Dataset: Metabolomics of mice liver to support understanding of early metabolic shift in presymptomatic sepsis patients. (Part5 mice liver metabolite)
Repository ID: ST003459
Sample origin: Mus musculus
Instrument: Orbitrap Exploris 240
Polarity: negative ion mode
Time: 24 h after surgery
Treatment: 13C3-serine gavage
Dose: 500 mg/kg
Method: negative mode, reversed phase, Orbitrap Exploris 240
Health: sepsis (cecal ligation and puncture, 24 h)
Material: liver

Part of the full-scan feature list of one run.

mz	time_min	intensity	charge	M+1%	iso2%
431.037	5.50	8.2e4	-	-	-
375.003	5.50	5.7e4	-	-	-
352.101	5.50	5.2e4	-	-	-
386.118	5.50	4.6e4	-	-	-
199.007	5.50	3.9e4	-	-	-
442.173	5.52	2.8e5	-	-	-
512.156	5.52	2.8e5	-	-	-
435.146	5.52	2.7e5	-	-	-
272.125	5.52	2.5e5	-	-	-
217.119	5.52	2.1e5	-	-	-
359.055	5.52	2.0e5	-	-	-
326.060	5.52	1.9e5	-	-	-
296.987	5.52	1.6e5	-	-	-
263.026	5.52	1.6e5	-	-	-
436.135	5.52	1.6e5	-	-	-
376.011	5.52	1.5e5	1	10	25
480.145	5.52	1.4e5	-	-	-
386.040	5.52	1.3e5	-	-	-
315.049	5.52	1.3e5	-	-	-
457.146	5.52	1.2e5	-	-	-
662.158	5.52	1.2e5	-	-	-
298.984	5.52	1.2e5	-	-	-
305.989	5.52	9.7e4	-	-	-
360.177	5.52	9.6e4	-	-	-
330.022	5.52	8.5e4	-	-	-
240.109	5.52	8.0e4	-	-	-
429.978	5.52	7.8e4	-	-	-
309.983	5.52	7.5e4	-	-	-
638.916	5.52	7.0e4	1	33	-
129.019	5.52	6.9e4	-	-	-
157.931	5.52	6.8e4	-	-	-
332.964	5.52	6.4e4	-	-	-
143.952	5.52	6.3e4	-	-	-
473.988	5.52	6.1e4	-	-	-
302.080	5.52	6.0e4	-	-	-
185.947	5.52	6.0e4	-	-	-
175.942	5.52	5.9e4	-	-	-
434.980	5.52	5.7e4	-	-	-
334.960	5.52	5.3e4	-	-	-
465.983	5.52	4.1e4	-	-	-
186.934	5.52	4.0e4	-	-	-
330.167	5.52	3.9e4	-	-	-
287.089	5.53	3.2e5	1	32	-
363.050	5.53	2.1e5	1	15	-
513.129	5.53	1.7e5	-	-	-
279.057	5.53	1.6e5	-	-	-
321.001	5.53	1.4e5	-	-	-
463.983	5.53	1.4e5	-	-	-
232.931	5.53	1.3e5	-	-	-
309.013	5.53	1.3e5	-	-	-
386.005	5.53	1.3e5	-	-	-
171.116	5.53	1.0e5	-	-	-
154.089	5.53	9.7e4	-	-	-
304.079	5.53	9.2e4	-	-	-
375.977	5.53	8.8e4	-	-	-
310.118	5.53	8.7e4	-	-	-
316.057	5.53	7.3e4	-	-	-
262.018	5.53	6.4e4	-	-	-
272.048	5.53	5.1e4	-	-	-
306.028	5.53	4.6e4	-	-	-
357.226	5.54	2.4e5	1	12	-
316.038	5.54	1.4e5	-	-	-
274.141	5.54	8.4e4	-	-	-
229.937	5.54	6.1e4	-	-	-
388.134	5.54	5.7e4	-	-	-
388.173	5.54	5.4e4	-	-	-
346.162	5.54	5.2e4	-	-	-
146.931	5.54	4.5e4	-	-	-
338.136	5.54	4.5e4	-	-	-
563.242	5.54	4.3e4	-	-	-
550.111	5.55	2.0e5	-	-	-
320.173	5.55	1.9e5	-	-	-
426.089	5.55	1.4e5	-	-	-
504.105	5.55	1.1e5	-	-	-
481.117	5.55	4.9e4	-	-	-
665.828	5.55	4.0e4	-	-	-
371.266	5.56	1.1e5	-	-	-
392.128	5.56	1.0e5	-	-	-
188.941	5.56	1.0e5	-	-	-
435.112	5.56	8.9e4	-	-	-
117.056	5.56	6.3e4	-	-	-
453.170	5.56	5.5e4	-	-	-
326.911	5.56	4.4e4	-	-	-
465.938	5.56	4.2e4	-	-	-
298.966	5.57	2.9e5	-	-	-
496.055	5.57	2.9e5	-	-	-
408.174	5.57	2.8e5	-	-	-
445.120	5.57	2.6e5	-	-	-
345.178	5.57	2.3e5	-	-	-
426.072	5.57	2.3e5	1	19	-
419.046	5.57	2.1e5	-	-	-
497.062	5.57	1.8e5	-	-	-
254.976	5.57	1.8e5	-	-	-
661.135	5.57	1.7e5	-	-	-
383.151	5.57	1.7e5	-	-	-
312.951	5.57	1.6e5	-	-	-
322.980	5.57	1.6e5	-	-	-
355.000	5.57	1.6e5	-	-	-
318.010	5.57	1.5e5	-	-	-
377.989	5.57	1.5e5	-	-	-
367.961	5.57	1.5e5	-	-	-
147.045	5.57	1.4e5	-	-	-
411.109	5.57	1.4e5	-	-	-
455.933	5.57	1.2e5	-	-	-
420.035	5.57	1.1e5	-	-	-
306.999	5.57	1.1e5	-	-	-
300.963	5.57	1.0e5	-	-	-
351.005	5.57	9.6e4	-	-	-
374.049	5.57	9.4e4	-	-	-
472.078	5.57	8.8e4	-	-	-
280.041	5.57	8.7e4	-	-	-
441.045	5.57	8.3e4	-	-	-
232.059	5.57	8.2e4	-	-	-
532.032	5.57	8.1e4	-	-	-
326.993	5.57	7.4e4	-	-	-
297.939	5.57	7.4e4	-	-	-
253.968	5.57	7.3e4	-	-	-
630.867	5.57	7.2e4	1	37	-
316.963	5.57	6.7e4	-	-	-
256.973	5.57	6.6e4	-	-	-
302.172	5.57	6.2e4	-	-	-
308.007	5.57	6.2e4	-	-	-
421.927	5.57	6.2e4	-	-	-
464.044	5.57	5.9e4	-	-	-
301.933	5.57	5.6e4	-	-	-
314.948	5.57	5.3e4	-	-	-
297.978	5.57	4.9e4	-	-	-
369.957	5.57	4.4e4	-	-	-
307.968	5.57	4.2e4	-	-	-
282.007	5.57	4.2e4	-	-	-
376.981	5.58	1.5e5	-	-	-
288.937	5.58	1.2e5	-	-	-
422.987	5.58	7.5e4	-	-	-
290.934	5.58	7.5e4	-	-	-
321.972	5.58	7.3e4	-	-	-
366.953	5.58	5.5e4	-	-	-
158.908	5.58	5.4e4	-	-	-
426.930	5.58	5.0e4	-	-	-
324.913	5.58	4.9e4	-	-	-
483.294	5.58	4.3e4	-	-	-
244.130	5.58	4.0e4	-	-	-
392.035	5.59	2.6e5	-	-	-
382.006	5.59	2.4e5	-	-	-
371.977	5.59	1.1e5	-	-	-
384.003	5.59	7.2e4	-	-	-
373.974	5.59	5.5e4	-	-	-
325.984	5.59	3.9e4	-	-	-
172.830	5.60	8.5e4	-	-	-
641.377	5.60	6.3e4	-	-	-
400.170	5.60	5.0e4	-	-	-
174.829	5.60	4.4e4	-	-	-
170.833	5.62	1.4e5	-	-	-
195.811	5.62	8.0e4	-	-	-
308.864	5.62	6.8e4	-	-	-
357.089	5.62	5.3e4	-	-	-
157.872	5.63	1.5e5	-	-	-
258.146	5.63	1.4e5	-	-	-
474.257	5.63	1.1e5	-	-	-
735.489	5.63	1.1e5	-	-	-
199.899	5.63	6.3e4	-	-	-
133.907	5.63	5.7e4	-	-	-
130.875	5.63	4.0e4	-	-	-
128.878	5.64	2.1e5	-	-	-
201.124	5.64	2.0e5	-	-	-
189.858	5.64	1.2e5	-	-	-
366.131	5.64	6.9e4	-	-	-
212.882	5.64	4.2e4	-	-	-
187.861	5.65	1.8e5	-	-	-
288.157	5.65	1.1e5	-	-	-
421.974	5.65	9.1e4	-	-	-
432.003	5.65	7.9e4	-	-	-
210.867	5.65	4.3e4	-	-	-
415.232	5.66	4.0e4	-	-	-
388.173	5.67	2.4e5	-	-	-
317.126	5.67	8.6e4	-	-	-
424.058	5.67	7.1e4	-	-	-
267.074	5.67	5.5e4	-	-	-
379.060	5.67	4.1e4	-	-	-
187.109	5.68	1.3e5	-	-	-
306.008	5.68	9.7e4	-	-	-
316.037	5.68	8.6e4	-	-	-
380.230	5.68	8.0e4	-	-	-
341.984	5.68	7.6e4	-	-	-
238.858	5.69	1.1e5	-	-	-
197.890	5.69	1.1e5	-	-	-
141.868	5.69	5.3e4	-	-	-
221.842	5.71	1.6e5	-	-	-
255.822	5.71	8.8e4	-	-	-
168.836	5.71	8.7e4	-	-	-
185.884	5.71	4.4e4	-	-	-
102.949	5.72	3.3e5	-	-	-
163.847	5.72	1.1e5	-	-	-
209.834	5.72	9.4e4	-	-	-
257.819	5.72	8.9e4	-	-	-
346.162	5.72	7.2e4	-	-	-
265.851	5.72	7.1e4	-	-	-
129.867	5.72	7.0e4	-	-	-
293.885	5.72	6.2e4	-	-	-
187.873	5.72	6.1e4	-	-	-
228.846	5.72	6.0e4	-	-	-
123.878	5.72	5.2e4	-	-	-
157.899	5.72	4.5e4	-	-	-
921.966	5.72	4.4e4	-	-	-
279.906	5.72	4.3e4	-	-	-
199.805	5.72	4.2e4	-	-	-
240.872	5.72	3.8e4	-	-	-
207.837	5.73	3.2e5	-	-	-
205.840	5.73	2.9e5	-	-	-
229.874	5.73	2.7e5	-	-	-
219.845	5.73	2.4e5	-	-	-
161.850	5.73	1.1e5	-	-	-
231.135	5.73	9.1e4	-	-	-
148.879	5.73	8.2e4	-	-	-
153.913	5.73	5.1e4	-	-	-
231.871	5.74	9.9e4	-	-	-
511.793	5.74	7.6e4	-	-	-
143.935	5.74	6.7e4	-	-	-
656.715	5.74	5.0e4	1	31	-
368.995	5.74	4.8e4	-	-	-
344.055	5.74	4.5e4	-	-	-
267.848	5.74	4.3e4	-	-	-
131.035	5.74	4.1e4	-	-	-
197.902	5.75	1.7e5	-	-	-
727.343	5.75	1.4e5	-	-	-
371.266	5.75	8.9e4	-	-	-
219.863	5.75	8.9e4	-	-	-
238.875	5.75	8.4e4	-	-	-
201.889	5.75	8.1e4	-	-	-
223.902	5.75	6.6e4	-	-	-
133.907	5.75	6.6e4	-	-	-
453.787	5.75	5.2e4	-	-	-
224.895	5.75	4.8e4	-	-	-
213.873	5.75	4.7e4	-	-	-
252.916	5.75	4.4e4	-	-	-
289.934	5.75	4.0e4	-	-	-
360.178	5.75	3.9e4	-	-	-
197.808	5.76	1.0e5	-	-	-
91.912	5.76	6.2e4	-	-	-
189.870	5.76	5.3e4	-	-	-
424.058	5.76	4.0e4	-	-	-
242.852	5.76	3.9e4	-	-	-
279.135	5.77	2.1e5	-	-	-
273.109	5.77	1.0e5	-	-	-
471.294	5.77	7.1e4	-	-	-
102.949	5.79	3.2e5	-	-	-
259.130	5.79	2.3e5	1	14	-
358.198	5.79	1.6e5	-	-	-
421.209	5.79	1.3e5	-	-	-
378.945	5.79	9.2e4	-	-	-
329.998	5.79	6.7e4	-	-	-
346.962	5.79	5.8e4	-	-	-
301.026	5.79	5.2e4	-	-	-
370.993	5.79	4.2e4	-	-	-
308.989	5.80	3.2e5	-	-	-
343.976	5.80	2.9e5	1	14	62
490.126	5.80	2.9e5	-	-	-
344.965	5.80	2.7e5	-	-	-
88.040	5.80	2.3e5	-	-	-
317.020	5.80	2.1e5	-	-	-
272.023	5.80	1.4e5	-	-	-
309.997	5.80	1.4e5	-	-	-
318.029	5.80	1.4e5	-	-	-
526.103	5.80	1.2e5	-	-	-
288.067	5.80	1.1e5	-	-	-
380.942	5.80	9.6e4	-	-	-
281.099	5.80	9.3e4	-	-	-
286.091	5.80	8.0e4	-	-	-
304.996	5.80	7.6e4	-	-	-
417.953	5.80	7.4e4	-	-	-
350.172	5.80	7.3e4	-	-	-
244.100	5.80	6.5e4	-	-	-
254.080	5.80	6.5e4	-	-	-
402.980	5.80	6.0e4	-	-	-
386.016	5.80	5.5e4	-	-	-
366.982	5.80	5.4e4	-	-	-
361.970	5.80	5.3e4	-	-	-
335.019	5.80	5.0e4	-	-	-
365.974	5.80	5.0e4	-	-	-
385.008	5.80	4.9e4	-	-	-
403.069	5.80	4.2e4	-	-	-
380.031	5.81	1.2e5	-	-	-
370.002	5.81	1.1e5	-	-	-
380.183	5.81	8.1e4	-	-	-
359.974	5.81	7.4e4	-	-	-
589.286	5.81	5.7e4	-	-	-
247.112	5.82	2.2e5	-	-	-
272.162	5.82	5.1e4	-	-	-
316.801	5.82	5.0e4	-	-	-
392.035	5.82	3.9e4	-	-	-
286.177	5.83	6.9e4	-	-	-
203.886	5.83	4.6e4	-	-	-
245.114	5.84	2.1e5	-	-	-
213.915	5.84	9.2e4	-	-	-
227.104	5.84	8.8e4	-	-	-
332.031	5.84	8.2e4	-	-	-
456.294	5.84	7.4e4	-	-	-
347.955	5.84	5.8e4	-	-	-
130.087	5.84	4.4e4	-	-	-
366.016	5.85	1.4e5	-	-	-
355.987	5.85	1.3e5	-	-	-
345.958	5.85	8.9e4	-	-	-
344.182	5.85	4.4e4	-	-	-
126.881	5.86	3.1e5	-	-	-
325.990	5.86	3.1e5	-	-	-
327.987	5.86	1.9e5	-	-	-
371.230	5.86	1.6e5	-	-	-
301.050	5.86	1.0e5	-	-	-
291.021	5.86	7.9e4	-	-	-
300.042	5.86	6.0e4	-	-	-
269.112	5.86	5.9e4	-	-	-
290.013	5.86	5.4e4	-	-	-
446.980	5.86	5.3e4	-	-	-
318.149	5.86	5.1e4	-	-	-
303.050	5.86	5.0e4	-	-	-
170.871	5.88	2.7e5	-	-	-
670.301	5.88	4.4e4	-	-	-
102.949	5.89	3.0e5	-	-	-
330.052	5.89	2.8e5	-	-	-
320.023	5.89	2.7e5	-	-	-
356.000	5.89	1.8e5	-	-	-
304.130	5.89	1.4e5	-	-	-
288.157	5.89	1.2e5	-	-	-
345.128	5.89	1.0e5	-	-	-
357.997	5.89	8.6e4	-	-	-
322.020	5.89	8.1e4	-	-	-
331.060	5.89	7.3e4	-	-	-
302.161	5.89	6.1e4	-	-	-
324.133	5.89	5.2e4	-	-	-
299.123	5.89	4.8e4	-	-	-
587.245	5.90	1.2e5	2	59	-
183.848	5.91	2.2e5	-	-	-
172.868	5.91	1.9e5	-	-	-
279.084	5.91	1.0e5	-	-	-
240.855	5.91	7.5e4	-	-	-
381.155	5.91	5.0e4	-	-	-
159.869	5.91	4.0e4	-	-	-
211.918	5.93	2.7e5	-	-	-
167.928	5.93	1.4e5	-	-	-
358.198	5.93	9.7e4	-	-	-
343.130	5.93	7.2e4	-	-	-
129.867	5.93	7.1e4	-	-	-
233.861	5.93	5.1e4	-	-	-
374.172	5.94	2.4e5	1	22	-
354.021	5.94	2.0e5	-	-	-
311.107	5.94	1.3e5	1	14	-
356.017	5.94	1.1e5	-	-	-
172.991	5.94	1.1e5	-	-	-
366.046	5.94	7.1e4	-	-	-
275.880	5.94	5.4e4	-	-	-
425.125	5.94	4.4e4	-	-	-
374.078	5.96	2.6e5	-	-	-
364.049	5.96	2.5e5	-	-	-
248.904	5.96	6.4e4	-	-	-
286.177	5.96	5.6e4	-	-	-
329.081	5.96	5.4e4	-	-	-
355.028	5.96	4.9e4	-	-	-
538.165	5.97	1.3e5	1	32	-
345.178	5.97	5.3e4	-	-	-
422.194	5.97	4.0e4	-	-	-
89.024	5.98	3.3e5	-	-	-
699.424	5.98	1.5e5	2	67	-
241.119	5.98	1.0e5	-	-	-
281.112	5.98	9.3e4	-	-	-
358.047	5.98	9.2e4	-	-	-
313.049	5.98	7.5e4	-	-	-
348.018	5.98	6.7e4	-	-	-
383.995	5.98	4.6e4	-	-	-
102.949	5.99	3.1e5	-	-	-
788.864	5.99	7.1e4	1	53	-
330.204	5.99	6.9e4	-	-	-
408.178	5.99	4.1e4	-	-	-
407.157	6.00	2.3e5	-	-	-
350.172	6.00	9.0e4	-	-	-
458.226	6.00	5.2e4	-	-	-
344.031	6.01	8.3e4	-	-	-
345.039	6.01	6.6e4	-	-	-
267.081	6.01	6.3e4	-	-	-
506.223	6.01	4.0e4	-	-	-
130.087	6.02	1.1e5	-	-	-
332.126	6.02	8.3e4	-	-	-
267.096	6.02	6.8e4	-	-	-
488.266	6.02	6.2e4	-	-	-
299.034	6.02	4.8e4	-	-	-
300.193	6.03	3.1e5	1	15	-
843.495	6.03	2.3e5	1	44	-
227.140	6.03	1.5e5	-	-	-
185.845	6.03	1.5e5	-	-	-
414.186	6.03	1.3e5	-	-	-
288.157	6.03	5.6e4	-	-	-
582.192	6.03	4.9e4	-	-	-
319.097	6.05	6.5e4	-	-	-
240.135	6.05	5.9e4	-	-	-
373.173	6.05	5.5e4	-	-	-
361.155	6.05	4.7e4	-	-	-
321.985	6.06	1.4e5	-	-	-
332.014	6.06	1.2e5	-	-	-
734.385	6.06	1.0e5	-	-	-
357.961	6.06	9.3e4	-	-	-
536.201	6.06	7.8e4	-	-	-
347.089	6.06	7.8e4	-	-	-
